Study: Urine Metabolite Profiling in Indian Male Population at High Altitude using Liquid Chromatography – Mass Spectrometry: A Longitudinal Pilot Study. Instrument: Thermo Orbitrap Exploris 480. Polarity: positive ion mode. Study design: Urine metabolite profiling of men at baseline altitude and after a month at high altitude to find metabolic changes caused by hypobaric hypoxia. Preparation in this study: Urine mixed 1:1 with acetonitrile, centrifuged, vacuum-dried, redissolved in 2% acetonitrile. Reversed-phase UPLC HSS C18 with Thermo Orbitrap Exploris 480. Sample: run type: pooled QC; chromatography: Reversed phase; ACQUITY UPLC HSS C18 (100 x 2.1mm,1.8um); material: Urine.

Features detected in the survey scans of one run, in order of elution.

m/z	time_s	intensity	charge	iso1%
114.0664	4	1.5e7	-	-
180.0658	13	2.1e6	-	-
118.0864	20	2.6e6	-	-
114.0664	31	1.4e7	-	-
118.0864	33	2.7e6	-	-
103.1312	34	3.1e6	-	-
128.0191	36	8.4e6	-	-
129.0200	37	9.8e6	-	-
100.0244	38	6.3e6	-	-
152.0362	39	1.9e7	1	8
123.0405	39	1.5e7	1	5
148.0261	39	1.3e7	1	12
142.0463	39	1.2e7	1	11
146.0301	39	9.2e6	1	13
167.0130	39	8.1e6	-	-
171.0421	39	7.1e6	1	20
156.0144	39	6.5e6	1	10
165.0359	39	6.0e6	1	14
234.1816	39	5.3e6	1	14
169.0461	39	4.8e6	-	-
186.0189	39	4.1e6	-	-
165.0624	39	3.5e6	-	-
188.0520	39	2.9e6	-	-
402.9368	39	2.8e6	1	31
258.9728	40	1.7e7	1	18
242.9953	40	1.6e7	-	-
265.0160	40	1.5e7	1	21
257.9776	40	1.3e7	1	12
143.9970	40	1.2e7	-	-
284.0219	40	1.0e7	1	21
200.9734	40	8.5e6	-	-
234.9616	40	7.8e6	-	-
163.0029	40	7.4e6	-	-
124.0358	40	7.3e6	1	16
276.9834	40	7.2e6	-	-
442.9615	40	7.2e6	-	-
198.9403	40	6.7e6	-	-
219.9847	40	5.9e6	-	-
400.9397	40	5.5e6	-	-
220.9816	40	5.5e6	1	13
190.0480	40	4.8e6	-	-
286.9589	40	4.8e6	-	-
244.9928	40	4.7e6	-	-
205.0247	40	4.1e6	-	-
423.9557	40	4.0e6	-	-
182.9626	40	3.7e6	1	18
382.9289	40	3.5e6	-	-
443.9626	40	3.4e6	-	-
100.0289	40	3.1e6	-	-
240.9673	40	3.0e6	-	-
353.9477	40	2.8e6	1	29
401.9405	40	2.8e6	-	-
444.9584	40	2.8e6	-	-
161.0522	40	2.7e6	-	-
398.9067	40	2.7e6	-	-
245.9951	40	2.7e6	-	-
214.9179	40	2.6e6	-	-
424.9567	40	2.6e6	-	-
330.9314	40	2.6e6	1	34
232.9285	40	2.5e6	-	-
201.9741	40	2.4e6	-	-
496.9096	40	2.3e6	-	-
426.9016	40	2.3e6	1	45
226.3725	40	2.2e6	-	-
202.9709	40	2.2e6	-	-
168.0508	40	2.2e6	-	-
100.5265	40	2.2e6	-	-
101.0197	40	2.1e6	-	-
143.0416	40	2.1e6	-	-
372.9534	40	2.1e6	1	41
416.9172	40	2.0e6	-	-
288.9565	40	2.0e6	-	-
319.0052	40	1.9e6	-	-
309.9750	40	1.9e6	-	-
445.9599	40	1.9e6	-	-
540.8822	40	1.9e6	1	35
287.9596	40	1.9e6	-	-
383.9297	40	1.9e6	-	-
159.1494	41	9.0e6	1	10
325.1612	41	2.9e6	-	-
487.2144	41	2.4e6	-	-
146.1654	41	2.2e6	-	-
232.9085	43	5.2e6	-	-
248.8824	43	3.6e6	-	-
156.0771	44	1.5e7	1	9
142.9484	44	1.3e7	-	-
284.8801	44	9.4e6	-	-
300.8540	44	8.2e6	-	-
404.8392	44	3.6e6	-	-
420.8133	44	3.2e6	-	-
306.8619	44	2.9e6	-	-
262.8981	44	2.6e6	-	-
322.8359	44	2.6e6	-	-
316.8280	44	2.1e6	-	-
180.9044	45	1.1e7	-	-
262.9075	45	3.9e6	-	-
110.0715	45	3.6e6	-	-
205.1552	45	3.0e6	-	-
284.8894	45	2.7e6	-	-
300.8633	45	2.2e6	-	-
238.8537	45	2.1e6	-	-
164.9303	46	1.9e7	-	-
196.8689	46	3.5e6	-	-
124.0871	46	2.7e6	-	-
238.8631	46	2.1e6	-	-
175.0580	47	9.3e6	-	-
112.8960	47	7.0e6	-	-
189.0473	47	6.7e6	-	-
175.1444	47	6.5e6	-	-
205.0687	47	5.8e6	-	-
178.0591	47	5.5e6	-	-
196.8783	47	5.2e6	-	-
105.1105	47	5.1e6	-	-
203.0530	47	4.8e6	-	-
145.0474	47	3.8e6	-	-
126.1028	47	3.5e6	-	-
158.9223	47	3.0e6	-	-
217.0687	47	2.9e6	-	-
241.0187	47	2.2e6	-	-
114.8930	47	2.0e6	-	-
365.1061	48	1.0e7	1	14
192.0747	48	8.2e6	-	-
114.0701	48	7.2e6	-	-
168.0635	48	4.5e6	-	-
140.0687	48	4.4e6	-	-
175.0716	48	4.4e6	-	-
244.0796	48	3.6e6	-	-
214.0569	48	1.9e6	-	-
118.0612	49	1.3e7	-	-
106.0864	49	1.0e7	-	-
160.0371	49	8.2e6	-	-
154.0589	49	6.0e6	-	-
176.0668	49	2.7e6	-	-
271.9814	49	2.7e6	-	-
160.0971	50	1.9e7	1	7
228.1228	50	9.3e6	-	-
193.1549	50	6.4e6	-	-
242.1251	50	6.1e6	-	-
176.0111	50	3.2e6	-	-
231.1455	50	2.9e6	-	-
399.1451	50	2.9e6	-	-
264.1194	50	2.5e6	-	-
212.1009	50	2.4e6	-	-
225.1238	50	2.3e6	-	-
478.1650	50	2.2e6	-	-
357.2502	50	1.9e6	-	-
146.1177	51	5.6e6	-	-
226.3702	51	5.0e6	-	-
213.1236	51	4.8e6	-	-
261.1084	51	3.8e6	-	-
417.1988	51	3.6e6	-	-
119.0897	51	2.5e6	-	-
113.0711	51	2.5e6	-	-
259.1405	51	2.2e6	-	-
204.1476	51	2.2e6	-	-
456.1832	51	2.0e6	-	-
146.0814	52	1.9e7	1	8
104.0707	52	1.8e7	-	-
257.1612	52	1.1e7	-	-
342.1777	52	1.0e7	1	22
171.0767	52	9.6e6	-	-
246.1088	52	8.9e6	-	-
132.1021	52	7.6e6	-	-
157.0610	52	6.9e6	-	-
190.1189	52	6.9e6	-	-
143.0817	52	6.6e6	-	-
115.0867	52	6.0e6	-	-
205.1186	52	5.2e6	-	-
247.0929	52	4.3e6	-	-
243.0979	52	4.2e6	-	-
381.0800	52	3.7e6	-	-
226.3731	52	3.4e6	-	-
281.0747	52	2.7e6	-	-
277.0899	52	2.7e6	-	-
180.0691	52	2.4e6	-	-
202.0826	52	2.3e6	-	-
156.1021	52	2.3e6	-	-
453.1260	52	1.9e6	-	-
130.0864	53	1.4e7	-	-
127.0504	53	1.1e7	-	-
251.1006	53	9.9e6	-	-
114.0914	53	8.0e6	-	-
242.0156	53	7.9e6	-	-
197.0535	53	7.6e6	-	-
233.1248	53	7.0e6	-	-
205.0822	53	6.9e6	-	-
175.1080	53	4.8e6	-	-
258.0469	53	4.4e6	-	-
236.9986	53	4.1e6	-	-
187.1080	53	4.1e6	-	-
206.1026	53	3.8e6	-	-
318.1300	53	3.6e6	-	-
252.9725	53	3.4e6	-	-
227.0642	53	3.1e6	-	-
216.1095	53	2.7e6	-	-
332.0957	53	2.6e6	-	-
246.0953	53	2.4e6	-	-
175.0038	53	2.0e6	-	-
262.1038	53	1.9e6	-	-
173.0923	53	1.8e7	1	11
